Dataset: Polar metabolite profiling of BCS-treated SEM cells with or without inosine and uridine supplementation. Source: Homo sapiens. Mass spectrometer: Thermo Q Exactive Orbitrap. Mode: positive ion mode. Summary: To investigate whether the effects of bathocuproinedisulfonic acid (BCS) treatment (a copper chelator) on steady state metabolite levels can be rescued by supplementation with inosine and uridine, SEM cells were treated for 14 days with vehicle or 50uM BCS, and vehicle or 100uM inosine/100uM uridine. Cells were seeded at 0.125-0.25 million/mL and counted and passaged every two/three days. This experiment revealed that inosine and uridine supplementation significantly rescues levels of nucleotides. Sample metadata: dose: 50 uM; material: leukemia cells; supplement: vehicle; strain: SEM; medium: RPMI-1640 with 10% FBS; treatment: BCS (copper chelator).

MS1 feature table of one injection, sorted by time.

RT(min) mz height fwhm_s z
6.36 325.124 1.5e5 16 -
6.36 570.457 1.5e5 24 -
6.36 314.146 1.3e5 63 -
6.36 554.116 1.2e5 9 -
6.38 319.063 5.3e5 28 -
6.38 119.034 3.3e5 18 -
6.38 462.361 2.9e5 74 -
6.38 263.186 2.0e5 18 -
6.38 210.097 1.9e5 20 -
6.38 199.060 1.5e5 24 -
6.38 703.010 1.2e5 7 -
6.40 389.120 5.5e5 23 -
6.40 274.103 4.2e5 17 -
6.40 261.108 3.5e5 15 -
6.40 147.121 2.9e5 28 -
6.40 500.082 1.4e5 13 -
6.40 834.599 1.3e5 57 -
6.42 367.049 4.4e5 22 -
6.42 214.180 2.5e5 114 -
6.42 144.102 2.4e5 28 -
6.42 280.162 1.7e5 35 -
6.42 213.087 1.4e5 14 -
6.42 147.080 1.3e5 42 -
6.42 111.055 1.3e5 60 -
6.44 354.336 7.0e5 5 -
6.44 663.453 5.1e5 13 -
6.44 437.092 4.6e5 5 -
6.44 171.076 4.0e5 20 -
6.44 412.389 3.9e5 15 -
6.44 457.303 3.4e5 67 -
6.44 172.061 3.4e5 67 -
6.44 206.066 3.1e5 57 -
6.44 201.087 3.0e5 8 -
6.44 708.487 2.4e5 36 -
6.44 229.082 2.1e5 20 -
6.44 187.126 2.0e5 122 -
6.44 215.055 1.8e5 7 -
6.44 146.081 1.7e5 37 -
6.44 394.352 1.6e5 167 -
6.44 156.102 1.6e5 54 -
6.44 246.061 1.4e5 17 -
6.44 428.384 1.4e5 35 -
6.44 498.167 1.4e5 6 -
6.44 368.315 1.4e5 23 -
6.44 155.045 1.4e5 8 -
6.44 502.243 1.3e5 7 -
6.44 433.330 1.3e5 20 -
6.44 161.092 1.3e5 7 -
6.44 204.123 1.2e5 21 -
6.44 139.039 1.2e5 23 -
6.45 329.047 4.9e5 20 -
6.45 243.050 3.1e5 40 -
6.45 260.076 3.0e5 39 -
6.45 815.465 2.0e5 31 -
6.45 422.337 1.6e5 95 -
6.45 129.105 1.5e5 16 -
6.45 350.326 1.4e5 41 -
6.45 275.160 1.4e5 17 -
6.45 200.164 1.4e5 68 -
6.45 420.319 1.4e5 66 -
6.45 254.123 1.4e5 13 -
6.47 234.097 8.5e5 53 -
6.47 246.001 4.3e5 21 -
6.47 328.107 2.8e5 14 -
6.47 385.128 2.6e5 22 -
6.47 223.081 2.2e5 10 -
6.47 548.504 1.6e5 51 -
6.47 785.586 1.5e5 65 -
6.47 331.137 1.3e5 14 -
6.47 384.295 1.3e5 30 -
6.47 422.129 1.2e5 12 -
6.49 240.108 8.0e5 14 -
6.49 138.076 3.3e5 66 -
6.49 158.081 2.0e5 28 -
6.49 342.103 1.7e5 23 -
6.51 261.144 7.7e5 14 1
6.51 444.379 4.7e5 102 1
6.51 244.129 2.9e5 13 -
6.53 247.129 3.6e5 16 -
6.53 426.124 2.8e5 36 -
6.53 277.089 2.0e5 35 -
6.53 329.061 1.8e5 14 -
6.53 190.050 1.6e5 76 -
6.53 371.315 1.2e5 38 -
6.53 570.457 9.5e4 15 -
6.53 270.315 9.0e4 10 -
6.55 150.076 2.4e5 24 -
6.55 810.132 1.8e5 16 -
6.55 410.373 1.7e5 96 -
6.55 268.102 1.1e5 13 -
6.55 170.096 1.0e5 7 -
6.55 630.048 9.7e4 8 -
6.55 244.080 9.6e4 16 -
6.61 148.097 2.5e5 69 -
6.61 147.092 2.2e5 75 -
6.61 138.091 1.1e5 41 -
6.61 252.071 1.1e5 12 -
6.61 353.324 1.0e5 34 -
6.61 775.601 9.9e4 9 -
6.63 257.027 5.7e5 14 -
6.63 215.055 3.0e5 29 -
6.63 213.123 2.3e5 36 -
6.63 345.081 1.5e5 12 -
6.63 112.076 1.1e5 24 -
6.63 242.175 9.4e4 12 -
6.65 245.113 1.6e5 16 -
6.65 385.074 1.1e5 12 -
6.65 752.514 8.8e4 7 -
6.65 273.058 8.2e4 12 -
6.67 227.102 2.1e5 17 -
6.67 154.044 1.8e5 19 -
6.67 130.086 1.6e5 58 -
6.67 149.060 1.5e5 45 -
6.67 188.128 9.0e4 10 -
6.69 140.071 1.7e5 22 -
6.69 310.310 9.0e4 9 -
6.71 186.076 4.0e5 21 -
6.71 149.027 2.3e5 16 -
6.71 372.141 1.6e5 15 -
6.71 123.040 1.2e5 26 -
6.71 216.050 1.2e5 21 -
6.71 379.086 1.0e5 12 -
6.73 167.057 1.6e5 17 -
6.73 168.049 1.5e5 22 -
6.73 236.014 1.3e5 16 -
6.73 472.239 1.1e5 13 -
6.73 307.113 9.6e4 8 -
6.73 176.139 8.5e4 14 -
6.74 235.092 6.8e5 19 -
6.74 344.090 4.2e5 15 -
6.74 387.089 1.2e5 17 -
6.74 337.329 8.0e4 6 -
6.76 362.120 2.4e5 10 -
6.76 172.133 2.1e5 117 -
6.76 393.102 1.2e5 22 -
6.76 213.160 8.8e4 7 -
6.78 98.984 3.7e5 15 -
6.78 160.097 1.3e5 49 -
6.78 251.076 1.1e5 14 -
6.78 179.064 1.0e5 23 -
6.80 275.074 3.5e5 57 -
6.80 186.124 1.0e5 6 -
6.80 400.305 9.6e4 13 -
6.82 366.115 8.6e5 12 1
6.82 173.021 5.9e5 15 -
6.82 167.045 3.7e5 17 -
6.82 285.013 2.4e5 12 -
6.82 116.067 1.9e5 23 -
6.82 368.131 1.8e5 13 -
6.82 814.685 1.5e5 9 -
6.84 248.076 3.6e5 46 -
6.84 666.132 2.1e5 14 -
6.84 217.070 1.9e5 59 -
6.84 413.062 1.7e5 8 -
6.84 89.035 1.4e5 25 -
6.84 150.112 1.3e5 34 -
6.84 155.107 1.1e5 16 -
6.86 704.577 2.2e5 62 -
6.86 138.055 1.5e5 60 -
6.86 333.062 1.2e5 36 -
6.86 229.082 1.0e5 20 -
6.86 259.092 1.0e5 12 -
6.86 270.315 9.8e4 13 -
6.88 122.076 2.3e5 13 -
6.88 213.016 1.9e5 13 -
6.88 386.129 1.2e5 16 -
6.88 365.107 1.2e5 17 -
6.88 87.623 1.1e5 66 -
6.88 133.032 1.0e5 10 -
6.90 155.045 3.1e5 24 -
6.90 116.066 2.1e5 31 -
6.90 144.065 2.0e5 91 -
6.90 300.994 1.7e5 14 -
6.90 105.074 1.6e5 24 -
6.90 84.509 1.4e5 97 -
6.90 154.050 1.3e5 88 -
6.90 498.109 1.3e5 18 -
6.90 196.060 1.3e5 25 -
6.90 720.588 1.2e5 29 -
6.90 440.103 1.2e5 13 -
6.90 315.080 1.1e5 15 -
6.90 775.638 1.1e5 20 -
6.90 195.061 9.4e4 14 -
6.90 87.399 8.7e4 15 -
6.92 236.076 7.6e5 16 -
6.92 306.129 6.7e5 20 -
6.92 298.093 4.5e5 14 -
6.92 326.088 4.2e5 17 -
6.92 305.001 3.2e5 14 -
6.92 192.059 3.2e5 13 -
6.92 196.073 3.0e5 29 -
6.92 137.035 2.6e5 20 -
6.92 329.005 2.2e5 125 -
6.92 160.060 2.2e5 17 -
6.92 813.682 2.1e5 80 -
6.92 122.116 2.0e5 22 -
6.92 292.113 1.7e5 22 -
6.92 809.586 1.5e5 31 -
6.92 173.044 1.4e5 30 -
6.92 384.150 1.4e5 14 -
